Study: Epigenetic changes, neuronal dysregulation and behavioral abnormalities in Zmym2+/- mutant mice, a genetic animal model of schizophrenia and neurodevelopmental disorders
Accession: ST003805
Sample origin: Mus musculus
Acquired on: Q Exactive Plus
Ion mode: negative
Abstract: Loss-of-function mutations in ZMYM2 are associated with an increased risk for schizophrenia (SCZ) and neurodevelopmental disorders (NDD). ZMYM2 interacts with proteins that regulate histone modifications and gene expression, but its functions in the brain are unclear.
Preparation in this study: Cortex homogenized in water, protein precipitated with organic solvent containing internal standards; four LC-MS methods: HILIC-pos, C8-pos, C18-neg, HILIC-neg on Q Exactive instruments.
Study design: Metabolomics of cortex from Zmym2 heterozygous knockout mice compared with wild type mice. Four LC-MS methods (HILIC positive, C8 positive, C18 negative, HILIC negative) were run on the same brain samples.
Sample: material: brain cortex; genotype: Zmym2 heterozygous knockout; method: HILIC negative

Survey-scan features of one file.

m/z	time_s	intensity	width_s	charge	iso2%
132.030	361	1.5e5	15	-	-
71.014	362	4.0e5	2	-	-
124.999	362	3.3e5	2	-	-
76.970	362	1.4e6	2	-	-
94.981	362	1.2e6	3	-	-
129.019	362	1.7e5	3	-	-
97.988	362	1.4e5	1	-	-
96.976	362	3.1e5	2	-	-
122.985	362	2.3e5	3	-	-
71.014	363	4.3e5	1	-	-
122.985	363	2.3e5	7	-	-
97.988	363	1.5e5	2	-	-
78.959	363	1.1e6	2	-	-
242.080	363	9.3e5	11	-	-
155.947	363	6.6e5	15	-	-
124.999	363	3.3e5	4	-	-
73.030	363	2.8e5	1	1	-
99.009	364	4.4e5	11	-	-
142.999	365	6.1e5	3	-	-
71.014	365	4.9e5	3	-	-
135.030	365	4.0e5	3	-	-
97.988	366	1.4e5	3	-	-
122.976	367	5.1e5	4	-	-
71.014	367	4.8e5	4	-	-
99.009	367	4.3e5	11	-	-
123.992	367	3.2e5	3	-	-
98.972	367	2.0e5	7	-	-
89.024	368	1.2e6	6	-	-
108.996	368	3.2e5	11	-	-
96.976	368	2.8e5	2	-	-
130.087	368	2.3e5	10	-	-
122.976	368	4.0e5	1	-	-
124.999	368	3.2e5	3	-	-
407.282	369	4.4e5	85	-	-
94.981	369	1.3e6	8	-	-
135.030	370	3.7e5	20	-	-
96.976	370	2.9e5	3	-	-
124.999	370	2.7e5	2	-	-
97.988	371	1.3e5	3	-	-
76.970	371	1.5e6	3	-	-
89.024	371	1.2e6	7	-	-
433.297	372	4.9e5	85	-	-
233.925	372	2.0e5	64	-	-
155.947	372	6.7e5	3	1	-
73.030	372	2.7e5	3	-	-
115.004	373	3.2e5	17	-	-
124.999	373	2.9e5	3	-	-
511.328	373	1.4e5	81	-	-
390.255	373	1.3e5	83	-	-
129.019	373	1.3e5	1	-	-
292.892	373	3.2e5	58	-	-
122.976	373	4.7e5	7	1	-
123.992	373	3.3e5	9	-	-
96.976	373	2.7e5	3	-	-
98.972	373	1.8e5	6	-	-
71.014	375	4.9e5	8	-	-
97.988	375	1.3e5	5	-	-
122.976	375	4.2e5	2	-	-
158.912	375	1.9e5	27	-	-
449.292	375	1.2e5	83	-	-
124.999	376	2.6e5	3	-	-
97.988	377	1.3e5	4	-	-
156.944	377	4.8e5	72	-	-
71.014	377	4.6e5	2	-	-
160.912	377	1.7e5	28	-	-
174.955	377	5.6e5	74	-	-
73.030	377	2.7e5	3	-	-
71.014	378	4.8e5	1	-	-
174.962	378	1.3e5	67	-	-
96.976	378	2.7e5	5	-	-
123.992	379	2.9e5	3	-	-
122.976	379	4.4e5	3	1	7
229.083	380	1.6e5	6	-	-
129.019	380	1.3e5	3	-	-
173.958	380	8.4e5	39	-	-
155.947	380	6.9e5	17	-	-
73.030	380	2.7e5	3	-	-
232.925	380	1.2e6	66	-	-
122.976	380	4.0e5	2	-	-
73.030	381	2.6e5	2	-	-
76.970	381	1.5e6	5	-	-
108.996	381	2.9e5	13	-	-
98.972	381	1.5e5	5	-	-
130.087	381	2.2e5	15	-	-
71.014	382	5.1e5	5	-	-
122.976	382	4.3e5	1	-	-
124.999	382	2.4e5	3	-	-
174.041	382	7.6e5	1	-	-
89.024	383	1.1e6	10	-	-
241.060	383	2.2e5	7	-	-
141.017	383	1.2e6	2	-	-
115.004	383	4.7e5	7	-	-
122.976	383	4.2e5	1	-	-
73.030	383	2.7e5	2	-	-
88.040	383	3.6e5	2	-	-
243.160	383	1.3e5	9	-	-
114.020	384	3.6e5	2	-	-
99.009	384	2.6e5	11	-	-
128.035	384	2.0e5	3	-	-
98.972	384	1.4e5	2	-	-
234.922	384	1.3e5	68	-	-
78.959	385	8.2e5	2	-	-
115.004	385	7.0e5	2	-	-
94.981	385	1.3e6	22	-	-
141.017	385	1.1e6	2	-	-
73.030	385	3.0e5	4	-	-
112.040	386	3.8e5	2	-	-
203.068	386	2.0e5	5	1	-
98.972	386	1.3e5	5	-	-
89.024	387	1.1e6	2	-	-
202.072	387	2.8e5	4	1	9
205.072	387	2.2e5	8	-	-
259.018	387	1.3e5	5	-	-
123.992	387	2.7e5	8	-	-
96.976	388	2.3e5	6	-	-
102.056	388	3.3e5	7	-	-
295.967	388	1.5e5	5	-	-
128.035	388	9.5e5	3	1	-
96.993	388	4.2e5	2	-	-
117.019	388	1.6e5	10	-	-
97.988	388	1.4e5	9	-	-
174.033	389	6.5e5	2	-	-
170.046	389	5.4e5	4	-	-
124.999	389	2.9e5	9	-	-
130.087	389	2.4e5	5	-	-
71.014	389	1.4e6	2	-	-
144.067	389	6.5e5	4	1	-
132.030	389	9.7e5	2	-	-
231.062	389	2.5e5	4	-	-
146.046	389	1.3e5	6	-	-
222.015	389	3.1e5	5	-	-
318.987	389	2.4e5	4	-	-
261.073	389	1.7e5	4	-	-
237.989	389	1.5e5	6	-	-
217.989	390	1.1e6	6	-	-
174.033	390	9.8e5	3	-	-
96.993	390	6.8e5	1	-	-
303.013	390	1.8e5	4	-	-
97.988	390	1.5e5	6	-	-
174.030	390	3.2e5	2	-	-
163.986	390	2.4e5	8	-	-
187.098	390	3.5e5	8	-	-
73.029	390	3.2e5	4	-	-
130.047	390	2.7e5	2	-	-
96.993	391	9.3e5	1	-	-
99.045	391	3.7e5	3	-	-
130.045	391	3.2e5	3	-	-
114.015	391	1.4e5	3	-	-
99.045	392	5.0e5	1	-	-
130.044	392	4.6e5	2	-	-
88.043	392	2.4e5	3	-	-
337.042	392	1.8e5	5	-	-
218.067	392	1.3e5	4	-	-
130.056	392	4.6e5	3	-	-
173.082	392	1.6e5	8	-	-
88.043	393	3.1e5	4	-	-
130.059	393	2.0e5	4	-	-
115.008	393	1.3e5	3	-	-
89.044	393	1.5e6	3	-	-
130.046	393	5.9e5	2	-	-
196.023	393	5.7e5	7	-	-
177.048	393	2.8e5	6	-	-
114.015	393	2.1e5	2	-	-
117.008	393	2.0e5	7	-	-
173.484	393	1.5e5	6	-	-
133.034	394	1.4e5	5	-	-
371.071	394	1.1e6	6	-	-
211.997	394	6.0e5	6	-	-
89.037	394	2.5e5	4	-	-
281.249	394	1.2e5	2	-	-
387.045	394	1.4e6	4	1	-
174.262	394	1.3e6	7	1	-
175.038	395	1.3e6	7	-	-
174.267	395	4.2e5	6	-	-
131.048	395	4.1e5	5	-	-
72.009	395	4.6e5	6	-	-
113.044	395	4.5e5	7	-	-
462.957	395	1.7e5	5	-	-
70.030	395	1.3e6	6	-	-
99.045	395	5.6e5	6	-	-
409.027	395	2.4e5	5	-	-
389.043	395	1.6e5	3	-	-
157.034	395	1.3e6	6	1	-
116.007	395	9.8e5	7	-	-
132.055	395	5.8e5	7	-	-
272.009	395	1.9e5	8	-	-
372.075	395	1.7e5	4	-	-
90.045	396	2.7e5	2	-	-
446.983	396	1.5e5	6	-	-
425.001	396	3.2e5	4	-	-
130.087	396	2.4e5	6	-	-
613.142	396	2.2e5	4	-	-
145.051	397	2.1e5	5	-	-
174.067	397	2.0e5	1	-	-
294.000	397	2.4e5	8	-	-
73.029	397	6.2e5	4	-	-
309.974	397	3.4e5	5	-	-
163.986	397	1.6e5	4	-	-
158.912	398	1.6e5	29	-	-
175.025	398	1.2e5	3	-	-
131.035	398	3.7e5	2	-	-
449.292	398	1.3e5	79	-	-
76.970	398	1.1e6	4	-	-
99.009	398	2.5e5	2	-	-
183.024	398	1.3e5	70	-	-
281.249	398	1.3e5	33	-	-
434.300	398	1.2e5	39	-	-
89.024	399	1.3e6	12	-	-
87.045	399	3.4e5	4	-	-
101.024	399	8.3e5	2	-	-
131.035	399	5.0e5	1	-	-
76.970	399	1.4e6	6	-	-
156.991	399	1.3e6	3	-	-
94.981	399	1.1e6	2	-	-
85.030	399	9.8e5	2	1	-
130.087	399	2.4e5	1	-	-
177.041	399	2.0e5	6	-	-
105.019	399	1.7e5	7	-	-
97.988	399	1.2e5	13	-	-
103.040	399	1.1e6	2	1	-
141.017	400	1.1e6	11	-	-
101.024	400	7.9e5	2	1	-
173.009	400	9.1e5	5	-	-
112.052	400	4.6e5	29	-	-
122.976	400	3.0e5	3	-	-
142.999	400	2.9e5	4	-	-
75.009	400	1.9e5	3	-	-
98.972	400	1.3e5	12	-	-
99.009	400	6.5e5	2	1	-
124.999	401	2.4e5	5	-	-
146.966	401	1.3e5	3	-	-
233.924	401	1.3e5	8	-	-
123.992	401	2.9e5	4	-	-
94.981	402	1.1e6	5	-	-
210.992	403	1.3e5	6	-	-
75.009	403	3.2e5	6	-	-
172.986	403	5.3e5	6	-	-
244.971	404	1.8e5	6	-	-
606.075	404	5.2e5	5	1	-
114.999	404	3.8e5	2	-	-
123.991	405	2.2e5	1	-	-
289.018	406	1.4e5	3	-	-
170.970	406	2.8e5	4	-	-
123.991	406	2.2e5	1	-	-
124.999	406	2.0e5	1	-	-
644.032	406	1.3e5	5	-	-
268.947	407	2.3e5	4	-	-
96.976	407	1.8e5	1	-	-
511.328	408	1.4e5	82	-	-
141.017	408	1.1e6	3	-	-
87.009	408	3.9e5	7	-	-
123.991	408	2.6e5	2	-	-
76.970	408	1.3e6	4	-	-
147.030	408	6.4e5	4	1	-
99.009	410	2.0e5	2	-	-
157.014	410	1.9e5	6	-	-
300.049	410	4.5e5	5	1	-
122.976	410	3.4e5	2	-	-
130.087	411	2.0e5	2	-	-
94.981	411	1.2e6	4	-	-
76.970	411	1.1e6	3	-	-
122.976	411	3.8e5	1	-	-
142.999	411	2.8e5	3	-	-
124.999	411	2.4e5	5	-	-
141.017	412	1.1e6	9	-	-
142.999	412	3.0e5	2	-	-
130.087	413	2.2e5	5	-	-
117.019	413	4.8e5	33	-	-
122.976	413	4.6e5	3	-	-
76.970	413	1.3e6	3	-	-
176.043	413	1.6e5	73	-	-
142.999	415	3.1e5	4	-	-
87.045	415	1.3e5	8	-	-
89.024	416	1.3e6	19	-	-
73.030	416	7.9e5	14	-	-
122.976	416	4.6e5	2	-	-
565.049	416	1.6e5	5	1	-
103.004	416	4.3e5	7	1	-
71.014	417	5.5e5	3	-	-
138.971	417	1.3e5	5	-	-
94.981	418	1.3e6	33	-	-
122.976	418	4.9e5	1	-	-
142.999	418	3.3e5	5	1	-
123.992	418	2.4e5	4	-	-
99.009	418	2.1e5	46	-	-
71.014	418	5.5e5	2	-	-
425.081	418	5.8e5	5	1	8
122.976	419	4.9e5	1	-	-
96.970	419	1.6e5	3	-	-
463.037	419	1.4e5	5	1	19
130.087	420	1.9e5	7	-	-
129.019	420	1.9e5	9	-	-
141.017	420	1.0e6	4	-	-
71.014	420	5.9e5	2	-	-
85.030	420	2.4e5	7	-	-
114.980	420	1.3e5	23	-	-
124.999	420	2.5e5	3	-	-
96.976	421	2.3e5	11	-	-
71.014	421	5.2e5	2	-	-
158.989	422	2.5e5	64	-	-
123.992	422	2.4e5	4	-	-
168.963	422	1.5e5	79	-	-
115.004	422	8.8e5	5	-	-
122.976	422	5.4e5	6	-	-
270.935	422	5.1e5	70	-	-
173.958	422	8.0e5	26	-	-
78.959	422	3.6e5	7	-	-
141.017	423	9.5e5	1	-	-
123.991	423	2.3e5	1	-	-
130.087	423	2.2e5	1	-	-
124.999	423	2.1e5	2	-	-
127.077	423	1.9e5	1	-	-
123.992	424	2.4e5	3	-	-
73.030	425	4.3e5	10	-	-
124.999	425	2.2e5	1	1	-
231.028	425	1.6e5	5	-	-
96.970	425	1.4e6	3	-	-
96.960	426	2.6e5	3	-	-
122.976	426	4.9e5	2	-	-
382.101	426	1.2e5	5	-	-
300.049	426	3.4e5	5	1	-
171.007	426	3.0e5	5	-	-
141.017	427	9.7e5	4	-	-
112.052	427	4.0e5	13	-	-
130.087	427	2.1e5	4	-	-
171.067	427	7.3e5	6	1	-
115.004	427	6.5e5	4	-	-
127.077	427	6.3e5	4	-	-
71.014	427	4.3e5	7	-	-
319.044	427	2.6e5	7	1	-
157.994	427	1.6e5	61	-	-
275.089	428	3.1e5	5	1	-
124.999	428	2.2e5	3	-	-
122.976	428	5.4e5	3	-	-
123.992	428	2.2e5	5	-	-
101.024	428	2.2e5	13	1	-
168.991	429	2.3e5	11	-	-
206.947	429	1.4e5	6	-	-
110.985	429	6.0e5	2	-	-
127.077	429	5.2e5	3	-	-
173.009	430	1.1e6	48	-	-
289.033	430	6.1e5	7	-	-
76.970	430	1.3e6	4	-	-
229.012	430	7.9e5	10	1	-
211.002	431	1.7e5	5	1	-
88.988	432	1.3e6	2	1	-
123.992	432	2.1e5	6	-	-
130.087	432	2.1e5	4	-	-
127.077	432	1.2e5	2	-	-
141.017	433	7.3e5	3	-	-
115.004	433	6.6e5	4	-	-
208.963	433	2.9e5	6	-	-
188.963	433	6.6e5	5	-	-
98.956	433	1.5e5	4	-	-
130.087	433	2.0e5	1	1	-
87.009	433	1.9e5	5	-	-
130.999	433	1.2e5	3	-	-
199.002	434	5.1e5	6	-	-
73.030	434	3.8e5	3	-	-
266.940	434	1.3e5	4	-	-
122.976	435	4.7e5	2	-	-
71.014	435	3.7e5	2	-	-
236.958	435	1.5e5	7	-	-
89.024	435	1.0e6	1	-	-
176.936	435	1.9e5	7	-	-
73.030	435	4.0e5	3	-	-
138.980	435	2.3e5	15	-	-
122.976	436	5.7e5	2	-	-
141.017	436	8.2e5	2	-	-
105.019	438	2.6e5	66	-	-
141.017	438	9.3e5	3	-	-
124.999	438	2.6e5	12	-	-
123.992	438	2.1e5	3	-	-
76.970	438	1.3e6	2	-	-
130.087	438	2.0e5	5	-	-
112.052	438	3.4e5	4	-	-
96.976	438	2.2e5	5	-	-
73.030	439	3.8e5	6	-	-
89.024	439	1.1e6	4	-	-
130.087	440	2.0e5	1	-	-
141.017	440	8.7e5	3	-	-
96.976	440	2.3e5	1	-	-
76.970	440	1.2e6	3	-	-
96.960	440	3.0e5	3	-	-
130.087	441	1.9e5	2	-	-
133.014	441	3.5e5	6	-	-
121.030	441	2.1e5	12	-	-
123.992	441	2.0e5	4	-	-
122.976	442	5.7e5	2	-	-
155.947	442	6.5e5	53	-	-
89.024	442	1.3e6	11	-	-
96.976	442	2.2e5	3	-	-
122.976	443	5.4e5	2	-	-
121.030	443	4.2e5	2	-	-
130.087	443	2.1e5	3	-	-
141.017	444	9.0e5	3	-	-
78.959	444	4.4e5	2	-	-
73.030	444	3.7e5	4	-	-
76.970	445	1.3e6	4	-	-
141.017	446	8.6e5	2	-	-
